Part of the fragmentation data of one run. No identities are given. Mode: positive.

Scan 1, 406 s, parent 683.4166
**++++ (above 50% of base peak)** 681.5030	566.7698	487.2772	485.2891	471.7887	470.8770	467.3079	420.8829	415.2713	398.9128	383.2141	373.2437	373.1938	367.1476	348.1868	276.9958	270.3159	174.9403	147.0159
**+++ (20-50%)** 638.3831	615.2788	353.2744

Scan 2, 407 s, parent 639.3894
**++++ (above 50% of base peak)** 637.3832	579.3366	547.3602	483.2867	362.2820	331.2296	326.0813	270.3121	206.0556	199.0961
**+++ (20-50%)** 545.3366	534.3222	516.3547	494.0167	417.9068	390.9044	350.8838	301.9416	299.0677	288.0314	228.0723	132.9897

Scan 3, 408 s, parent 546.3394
**++++ (above 50% of base peak)** 487.2806	485.3046	104.1072
**+++ (20-50%)** 486.3035	341.3025
**++ (5-20%)** 544.3808	501.2315	488.2814	487.3525	464.2193	443.2743	431.2651	342.8999	327.1135	313.6805	301.1366	300.0773	205.1142	184.0719	165.0163	146.9832	106.1119

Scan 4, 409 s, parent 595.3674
**++++ (above 50% of base peak)** 473.3097	104.1059
**+++ (20-50%)** 549.3693	500.2696	498.2951	496.7752	451.2613	433.2398	387.2802	385.1877	365.1518	364.1333	343.1174	288.0285	286.0414	262.2938	240.9480	228.9660	180.9553	105.1199
**++ (5-20%)** 451.8757	251.1685

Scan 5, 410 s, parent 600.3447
**++++ (above 50% of base peak)** 532.3771	473.3032
**+++ (20-50%)** 474.3032	104.1073
**++ (5-20%)** 533.3830	503.7168	503.1273	475.3127	473.4094	463.8680	453.2647	451.2614	448.2450	429.2904	348.3688	333.2543	289.1500	262.9247	244.9592	173.0815	123.0410	105.0751

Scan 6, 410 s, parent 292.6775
**++++ (above 50% of base peak)** 254.9933	236.9840	192.9571	184.0741
**+++ (20-50%)** 284.1832	278.9701	275.1814	273.0155	258.0361	245.1399	244.0318	210.9682	210.1269	198.9729	192.9165	158.0781	149.0135	112.9870	105.1057	104.1063	103.9033	48.0325

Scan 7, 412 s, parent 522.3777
**++++ (above 50% of base peak)** 184.0718	104.1065
**+++ (20-50%)** 522.3821
**++ (5-20%)** 490.2589	476.2938	473.3081	462.3036	461.2814	446.2530	378.8876	317.1437	300.9077	242.9938	241.0989	226.9553	185.0857	179.1076	178.0650	125.0006	116.1077	105.8638	105.1069

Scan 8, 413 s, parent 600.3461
**++++ (above 50% of base peak)** 532.3755	473.3000
**+++ (20-50%)** 474.3048	451.2565
**++ (5-20%)** 533.3788	530.3588	512.3100	487.3329	454.8538	419.8371	416.8533	336.2685	326.8969	302.0830	297.0882	295.0677	265.0175	194.9420	186.9886	158.9647	123.0473	104.1059

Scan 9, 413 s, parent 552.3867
**++++ (above 50% of base peak)** 184.0740
**+++ (20-50%)** 104.1067
**++ (5-20%)** 550.3870	550.3394	513.2880	488.3571	473.3275	459.2533	394.8200	369.7864	286.1384	275.1861	262.9222	258.1040	246.0486	242.9974	240.0925	200.9423	185.0753	182.1327	158.9547	124.9977

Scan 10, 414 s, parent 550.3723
**++++ (above 50% of base peak)** 184.0749
**+++ (20-50%)** 104.1067
**++ (5-20%)** 532.3821	510.3896	496.7904	473.3164	465.2235	452.2483	433.2581	403.8649	365.2851	359.2546	258.1205	236.9855	226.9499	222.9887	205.0601	186.0785	185.0808	166.0636	105.1072	98.9805

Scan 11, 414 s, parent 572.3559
**++++ (above 50% of base peak)** 514.3022	513.3011
**+++ (20-50%)** 572.3527	554.3576	473.3012	451.2737	392.1720	369.3435	104.1064
**++ (5-20%)** 554.4660	533.3940	510.5200	460.6587	437.2025	384.2198	358.6589	347.6633	268.1702	267.0600	243.0069	157.1311	105.1302

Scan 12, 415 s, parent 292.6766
**++++ (above 50% of base peak)** 192.9595	184.0714	104.1070
**+++ (20-50%)** 275.1732	254.9986	236.9864	210.9675	198.9713	162.9458	158.0380	136.9344	112.9896
**++ (5-20%)** 292.6793	256.1609	254.1454	227.9734	223.0184	222.9471	222.0169	220.1654	180.9550	131.0045

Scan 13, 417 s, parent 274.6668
**++++ (above 50% of base peak)** 192.9562	184.0751	112.9900	104.1055
**+++ (20-50%)** 240.0320	222.0243	212.0434	182.9851	180.9588	163.9544	162.9489	148.0417	136.9307	131.0051
**++ (5-20%)** 228.9781	208.0063	167.0469	159.0374	139.0268	134.0220	121.1034	112.0161

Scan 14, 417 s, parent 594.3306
**++++ (above 50% of base peak)** 104.1060
**+++ (20-50%)** 226.9462	218.9734
**++ (5-20%)** 551.3290	548.3304	497.2883	492.3781	489.2603	481.3235	480.1846	463.2539	392.8846	387.1854	385.1829	368.9028	313.0597	287.0446	286.0239	162.9439	158.9622	107.0877	105.1099

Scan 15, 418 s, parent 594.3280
**++++ (above 50% of base peak)** 104.1067
**++ (5-20%)** 566.3430	556.3398	544.3643	540.3273	533.3765	532.3716	530.2847	521.8036	520.8085	514.2210	504.2463	496.7817	492.3638	489.2578	481.2618	268.0365	265.1726	236.9813	191.1478	142.9413	127.0328

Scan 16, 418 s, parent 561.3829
**++++ (above 50% of base peak)** 501.2935
**+++ (20-50%)** 502.3225	502.2863	499.3185	425.1216	355.3171	220.9448	154.1313	104.1070
**++ (5-20%)** 516.2901	500.2945	427.2375	427.2087	416.2637	356.3319	329.1024	256.9058	226.9489	219.1380	197.0816	107.9688	105.1073

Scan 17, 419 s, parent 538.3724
**++++ (above 50% of base peak)** 184.0728
**+++ (20-50%)** 104.1071
**++ (5-20%)** 476.3193	473.2967	472.2124	438.1888	405.9469	355.3149	351.1599	336.0975	284.9349	281.2848	259.1038	258.1111	202.0670	200.9486	163.1526
**+ (below 5%)** 519.3531	462.3342	461.2864	143.0110	125.0023

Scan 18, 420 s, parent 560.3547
**++++ (above 50% of base peak)** 507.5111	502.3030	501.2940	288.9247	104.1067
**+++ (20-50%)** 557.8964	517.1738	503.3366	484.4864	475.1963	458.8489	457.8689	414.8166	413.8686	355.3156	291.2313	268.0298	263.1195	254.1420	132.9874	124.9979	105.1097

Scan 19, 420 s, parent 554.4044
**++++ (above 50% of base peak)** 184.0734	104.1086
**+++ (20-50%)** 552.3974	552.3572	535.4087	501.3070	473.2936	463.3254	264.9725	243.0023	191.0989	128.8499	125.0001
**++ (5-20%)** 445.2872	305.1769	283.1571	282.9091	263.1292	246.0441	205.0713	194.9367	116.1057

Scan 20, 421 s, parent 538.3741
**++++ (above 50% of base peak)** 184.0728
**+++ (20-50%)** 104.1064
**++ (5-20%)** 520.3818	355.3210	258.1043	185.0795
**+ (below 5%)** 521.4139	511.4368	467.3112	461.2956	415.1244	356.3402	347.1359	321.2258	316.8605	259.1730	259.1122	240.1027	226.9439	184.1232	181.0253	125.0020

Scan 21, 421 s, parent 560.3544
**++++ (above 50% of base peak)** 501.2958	104.1073
**+++ (20-50%)** 560.3616	502.2998	499.3103
**++ (5-20%)** 504.3368	503.3153	455.3297	441.3437	430.0940	390.8166	381.8353	356.3252	355.3146	301.0361	288.9160	261.1511	220.9334	184.0989	146.9835	123.1202	105.1099

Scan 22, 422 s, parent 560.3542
**++++ (above 50% of base peak)** 501.2945	104.1064
**+++ (20-50%)** 502.2957
**++ (5-20%)** 558.3719	503.2932	500.3233	499.3118	378.8845	364.0180	360.8921	356.3248	355.3160	288.9224	246.1400	235.9011	220.9270	200.9504	173.0702	146.9804	141.1365	126.0254	104.1261

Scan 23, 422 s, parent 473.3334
**++++ (above 50% of base peak)** 471.2938	471.2376	453.2415	408.1942	373.1920	360.8845	348.1146	345.2428	339.3038	295.1766	292.9140	282.8984	273.9358	273.0734	220.9358	200.9645	194.9333	187.0753	186.1075	157.0880	135.0537	133.0834

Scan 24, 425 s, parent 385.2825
**++++ (above 50% of base peak)** 324.3203	312.2226	282.3153	278.9131	184.0719	120.9809
**+++ (20-50%)** 303.1185	300.9499	296.0603	295.2766	288.1453	255.0946	253.0611	198.0108	195.1062	171.1100	164.0741	139.0240

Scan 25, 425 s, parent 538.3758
**++++ (above 50% of base peak)** 184.0734	104.1077
**++ (5-20%)** 536.4060	521.3807	520.3751	518.4099	462.3083	461.3247	355.3212	342.9070	340.6809	258.1087	218.9177	200.9554	185.0729	107.9670	105.1112	104.0513
**+ (below 5%)** 469.2365	455.2661	402.8450	325.1580

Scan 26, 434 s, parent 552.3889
**++++ (above 50% of base peak)** 184.0724
**++ (5-20%)** 493.2496	492.3262	487.2873	401.2311	369.3031	353.1563	350.8946	343.2262	339.2080	291.1450	288.9182	283.1692	238.9028	221.1397	220.9335	216.1868	186.0801	185.0688	178.1173	173.0778	104.1077

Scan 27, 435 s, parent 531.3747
**++++ (above 50% of base peak)** 473.2996
**+++ (20-50%)** 490.3024	474.5053	471.2854	384.2262	367.8558	327.9445	301.1702	275.2518	273.0572	271.1465	262.9258	256.9059	235.1285	194.9306	174.9474	173.0782	165.1691	123.1178	116.1096	107.9647	104.1038

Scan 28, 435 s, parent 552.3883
**++++ (above 50% of base peak)** 184.0722
**++ (5-20%)** 534.3945	517.1588	475.2383	464.0891	436.8472	401.2279	383.8322	383.2242	371.2263	370.8622	337.2395	333.9182	321.1396	300.8974	288.9357	258.1003	210.9318	186.0805	185.0820	184.1066	107.9689

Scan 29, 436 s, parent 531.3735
**++++ (above 50% of base peak)** 474.3052	473.3035	419.3191
**+++ (20-50%)** 529.4972	529.3278	493.2686	490.2971	489.3117	475.2994	471.2868	434.0525	430.2916	430.2586	347.2208	340.8677	324.8920	259.9487	249.1470	226.9522	220.9332	162.0458	107.0877

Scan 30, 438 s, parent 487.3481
**++++ (above 50% of base peak)** 485.2258	484.8664	427.2419	417.2024	413.2726	407.1297	401.2520	350.9017	343.9685	285.1660	279.1353	275.9259	241.1203	195.1363	173.0730	165.0950	123.0979	104.1059
**+++ (20-50%)** 408.2910	365.3029	362.9976	304.9954

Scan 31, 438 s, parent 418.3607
**++++ (above 50% of base peak)** 282.3131
**+++ (20-50%)** 418.3666	283.3160
**++ (5-20%)** 415.1967	358.1753	315.2324	306.2519	305.2144	284.3231	283.3429	268.2442	264.9330	256.1473	242.8788	221.1077	207.0907	184.0824	152.9476	149.0178	132.0546	128.9558	124.1158

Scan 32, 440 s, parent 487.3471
**++++ (above 50% of base peak)** 469.2147	445.3036	367.1926	276.1677	270.9438	166.0556
**+++ (20-50%)** 485.2616	465.2526	447.2418	404.8005	383.1431	368.2077	341.2504	321.8539	321.1901	311.2912	282.9075	280.1342	277.2171	247.9863	235.0954	226.9524

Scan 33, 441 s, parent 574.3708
**++++ (above 50% of base peak)** 515.3124	104.1091
**+++ (20-50%)** 517.3173	516.3145	146.9829
**++ (5-20%)** 572.4028	514.3494	513.3253	471.2871	455.1563	439.1062	437.2357	392.8738	370.3386	369.3384	363.1808	359.1527	311.1514	287.1398	278.9202	255.1172	220.9368

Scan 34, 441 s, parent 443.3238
**++++ (above 50% of base peak)** 441.3152	423.2296	413.8852	398.2372	369.1752	328.9412	312.0648	309.1955	272.1184	269.1096	252.2010	235.1447	224.1164	213.9290	155.1069	130.9937	124.9424	111.0768
**+++ (20-50%)** 303.1293	299.1852	215.0658	203.0189

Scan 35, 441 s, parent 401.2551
**++++ (above 50% of base peak)** 399.3089
**++ (5-20%)** 399.4057	399.2107	355.1208	311.2743	308.2234	286.7521	285.0359	274.8930	262.9164	239.0981	234.2026	226.9618	217.1049	206.7879	194.9382	173.0785	159.1232	154.1170	139.0078	128.9494	113.0953

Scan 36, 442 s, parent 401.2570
**++++ (above 50% of base peak)** 399.3060
**++ (5-20%)** 399.2539	399.2131	381.3184	360.1750	336.2286	332.2010	317.1936	315.1553	299.1847	287.1225	275.1468	273.1827	267.1897	218.9501	215.1238	204.0635	194.9301	185.0588	175.0268	133.0999	128.9515

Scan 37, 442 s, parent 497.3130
**++++ (above 50% of base peak)** 495.3095	495.1054	439.3166	438.3038	437.3038	429.3103	422.3532	359.2427	323.1442	298.2628	264.9303	263.1161	237.1475	226.9462	184.0800	158.9799	158.9599	140.9596	140.1362	125.0957	124.9978	104.1060

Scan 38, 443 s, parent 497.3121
**++++ (above 50% of base peak)** 495.3105	226.9509	104.1055
**+++ (20-50%)** 494.4061	459.2155	458.7848	455.3058	453.2302	437.3000	435.2981	363.2145	357.9050	304.8153	297.1984	256.9001	248.9809	247.8799	227.9551	217.0958	207.0969	135.0032	123.0496

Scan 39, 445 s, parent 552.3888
**++++ (above 50% of base peak)** 184.0736	104.1071
**+++ (20-50%)** 552.3940
**++ (5-20%)** 550.4183	534.4061	534.3905	429.2563	262.9243	258.1112	240.1111	185.0779	124.9982	121.1012	111.1143	105.1085
**+ (below 5%)** 399.2258	369.3311	311.2653	278.8863	277.9332	191.1784	163.0163

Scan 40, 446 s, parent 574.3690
**++++ (above 50% of base peak)** 515.3098	146.9823	104.1079
**+++ (20-50%)** 574.3664	516.3217	513.3453	288.9150	164.9976
**++ (5-20%)** 572.3966	515.3666	514.3196	506.3843	457.1349	442.8738	405.2919	369.3313	307.2234	304.9111	278.8889	267.1660	195.0665	184.0712

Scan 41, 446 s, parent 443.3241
**++++ (above 50% of base peak)** 441.3172	372.1813	369.1810	358.0618	349.0099	331.2175	312.2953	309.8698	305.0887	288.9184	251.9217	245.1012	237.1774	191.0266	184.0362	168.9347	157.0904
**+++ (20-50%)** 437.2835	371.2374	316.9480	271.1134	217.1273

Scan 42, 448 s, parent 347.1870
**++++ (above 50% of base peak)** 345.1674	341.1906	290.0428	267.0945	243.2137	191.1395	189.1608	119.0857	99.0850
**+++ (20-50%)** 207.7928	207.1048	206.8385

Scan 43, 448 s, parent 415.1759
**++++ (above 50% of base peak)** 347.1942
**+++ (20-50%)** 348.1996
**++ (5-20%)** 413.2681	413.2236	379.2254	366.1893	349.1956	348.2705	341.1760	326.2094	306.2441	282.3228	224.9892	223.1690	217.0541	186.0450	151.1486	150.1251	149.0079	145.1006	124.1223	95.0847

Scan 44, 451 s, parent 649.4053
**++++ (above 50% of base peak)** 347.1931
**+++ (20-50%)** 348.1989
**++ (5-20%)** 647.4467	617.2039	552.2128	514.1392	513.1147	490.4176	483.1461	409.1726	383.3533	369.3273	349.2785	342.1810	341.1672	301.2155	279.2021	263.1062	226.9644	200.9592	184.0852	175.1452

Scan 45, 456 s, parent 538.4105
**++++ (above 50% of base peak)** 104.1070
**+++ (20-50%)** 184.0735
**++ (5-20%)** 535.4075	498.3200	473.2839	412.8602	404.1436	356.9185	265.9545	257.0815	242.1165	200.9501	166.0622	124.9975	116.0068	105.1125	104.1372
**+ (below 5%)** 497.3208	221.0130	174.9476	127.1541	105.9682

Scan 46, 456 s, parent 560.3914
**++++ (above 50% of base peak)** 501.3302
**+++ (20-50%)** 502.3250	200.9485
**++ (5-20%)** 522.3543	517.3538	502.2288	457.2889	355.2476	352.1108	343.2308	298.8882	289.1457	288.9184	273.1757	249.0873	220.9391	163.0785	146.9889	136.1129	128.9468	105.1094	104.1066

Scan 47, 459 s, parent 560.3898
**++++ (above 50% of base peak)** 501.3288
**+++ (20-50%)** 560.3968	104.1072
**++ (5-20%)** 558.3932	537.1124	530.3260	503.3575	500.3391	499.7116	498.8756	482.2841	471.2638	407.3062	357.9229	351.0209	323.1900	317.2107	291.0981	276.9152	263.0445	220.9508	146.9815

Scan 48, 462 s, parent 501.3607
**++++ (above 50% of base peak)** 485.2073	484.2083	454.2415	453.2283	439.3041	417.2910	400.9961	368.8177	355.2202	318.2922	306.1568	299.1945	226.9552	158.9693	111.1181	107.9666
**+++ (20-50%)** 483.2147	473.2525	463.3127	445.2684	417.2179	329.2102

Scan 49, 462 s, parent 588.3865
**++++ (above 50% of base peak)** 588.3950	529.3260	527.3459	104.1067
**+++ (20-50%)** 586.4246	530.3345	528.3486	420.2152	402.8195	383.3449	307.2279	261.1720	243.2072	158.9969
**++ (5-20%)** 391.9019	384.8344	384.3465	226.9456	177.1256	158.9645	146.9885	109.1008

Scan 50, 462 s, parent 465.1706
**++++ (above 50% of base peak)** 330.2080	329.2039
**++ (5-20%)** 462.2549	436.2019	429.0200	427.2986	423.2180	423.1291	406.2419	399.1927	354.4105	353.2588	351.1770	330.2836	311.2094	262.9147	237.1436	226.9516	212.9509	195.9987	175.9568	141.0891

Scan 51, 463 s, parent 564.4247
**++++ (above 50% of base peak)** 184.0730	104.1064
**+++ (20-50%)** 124.9995	105.1084
**++ (5-20%)** 548.4026	502.3273	495.3303	459.2869	371.7596	363.2744	362.8686	361.3121	345.3503	299.1963	291.1491	258.1036	241.0925	226.9503	185.0799	182.9850	158.9648	104.0531

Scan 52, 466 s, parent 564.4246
**++++ (above 50% of base peak)** 184.0728	104.1065
**++ (5-20%)** 561.3893	505.2570	493.3744	436.1694	383.3645	362.2433	361.2213	341.8714	311.1822	283.2200	281.1772	258.1145	226.9519	200.9449	196.0715	166.0656	124.9982	121.0989	105.1114	72.0923

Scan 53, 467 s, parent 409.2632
**++++ (above 50% of base peak)** 407.2654	367.1875	349.1064	347.2941	344.9060	341.2308	338.2375	319.1200	282.1822	273.1356	237.0486	231.1655	222.1175	221.1516	219.1672	203.0632	195.1276	178.9527	164.9362	148.1272	123.0800
**+++ (20-50%)** 137.0965

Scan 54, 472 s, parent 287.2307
**++++ (above 50% of base peak)** 131.0837	105.0685
**+++ (20-50%)** 223.2219	203.1791	171.1123	161.1326	159.1120	157.1012	143.0805	142.0749	132.0891	129.0685	106.0723
**++ (5-20%)** 269.2220	190.1664	187.1565	185.1296	146.1050	128.0624	126.1300	116.0615	115.0522

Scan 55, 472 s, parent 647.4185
**++++ (above 50% of base peak)** 343.1938
**+++ (20-50%)** 361.2031	344.1950
**++ (5-20%)** 362.2112	345.1970	327.2152
**+ (below 5%)** 644.3912	560.3165	498.2828	363.2070	358.3096	352.6922	350.2334	349.2085	347.1842	345.0237	344.2507	341.9659	337.1726	328.2231	191.0537	167.0436

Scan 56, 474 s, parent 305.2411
**++++ (above 50% of base peak)** 147.1187	133.1017	131.0858	121.1013	119.0852	107.0861	105.0692
**+++ (20-50%)** 235.1636	205.2052	189.1248	175.1487	175.1155	171.1147	161.0972	157.1001	149.1303	143.0843	132.0897	123.1197	117.0724	95.0834	91.0556

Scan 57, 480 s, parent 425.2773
**++++ (above 50% of base peak)** 423.2223	405.2077	401.2473
**+++ (20-50%)** 381.3015	380.2956	351.2964	347.1941	331.2211	299.2662	299.2043	296.1934	290.0866	281.1668	272.0710	251.1231	230.9417	220.9357	189.0163	173.0806	163.1519	112.9976	50.0476

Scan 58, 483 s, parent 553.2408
**++++ (above 50% of base peak)** 551.6372	551.4156	491.2638	465.2348	431.2209	425.1917	420.1957	419.1560	418.0037	379.2065	372.2434	337.1922	265.0659	238.9681	184.0737	127.1047	104.1069
**+++ (20-50%)** 493.1801	349.2127	263.0898	238.9896	236.9204

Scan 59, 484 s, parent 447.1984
**++++ (above 50% of base peak)** 379.2242
**+++ (20-50%)** 380.2210	313.2148
**++ (5-20%)** 445.3295	445.2880	417.2281	387.2960	387.1472	353.2929	341.2032	341.1774	338.3417	334.8838	314.2201	293.7673	256.1450	233.1134	187.0707	174.9744	174.0936	158.9601	149.0572

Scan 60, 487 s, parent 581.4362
**++++ (above 50% of base peak)** 313.2117
**+++ (20-50%)** 314.2162
**++ (5-20%)** 579.4775	579.3466	493.0267	483.3658	446.8930	445.1697	444.1669	443.1781	377.2026	349.1899	315.2167	313.2787	267.2550	226.9512	184.0802	174.9506	162.9392	158.9650	104.1021	95.0851

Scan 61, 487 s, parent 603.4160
**++++ (above 50% of base peak)** 313.2121
**+++ (20-50%)** 315.2191	314.2146
**++ (5-20%)** 601.3916	542.3805	521.3281	449.1805	381.1905	368.8921	339.2910	332.9489	313.9096	313.3104	307.1898	296.1290	265.9681	262.9549	226.9557	212.9490	162.9493	158.9733	137.0553

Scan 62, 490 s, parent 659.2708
**++++ (above 50% of base peak)** 657.5826	657.4937	656.5397	593.5139	574.4403	571.3202	487.2109	437.2340	391.1778	387.1888	352.2363	351.2302	334.8972	329.2468	323.9131	305.9031	289.1082	260.9120	173.0703
**+++ (20-50%)** 618.2269	530.3901	381.2942

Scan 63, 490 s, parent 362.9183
**++++ (above 50% of base peak)** 158.9666
**+++ (20-50%)** 361.2590	361.1693	357.2191	353.0485	323.8021	320.2628	302.2487	301.1356	298.2793	267.1110	266.1458	209.0427	192.0404	160.9681	90.9770
**++ (5-20%)** 259.0860	235.1682	226.9505	224.1543	160.8949

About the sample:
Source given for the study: Scleractinia
MS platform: maXis
Preparation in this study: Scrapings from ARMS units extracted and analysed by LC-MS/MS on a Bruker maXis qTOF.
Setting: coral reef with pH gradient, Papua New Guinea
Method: maXis qTOF LC-MS
Material: ARMS unit scrapings
Study: Papua New Guinea pH gradient ARMS
Keywords: marine, coral, ARMS
MassIVE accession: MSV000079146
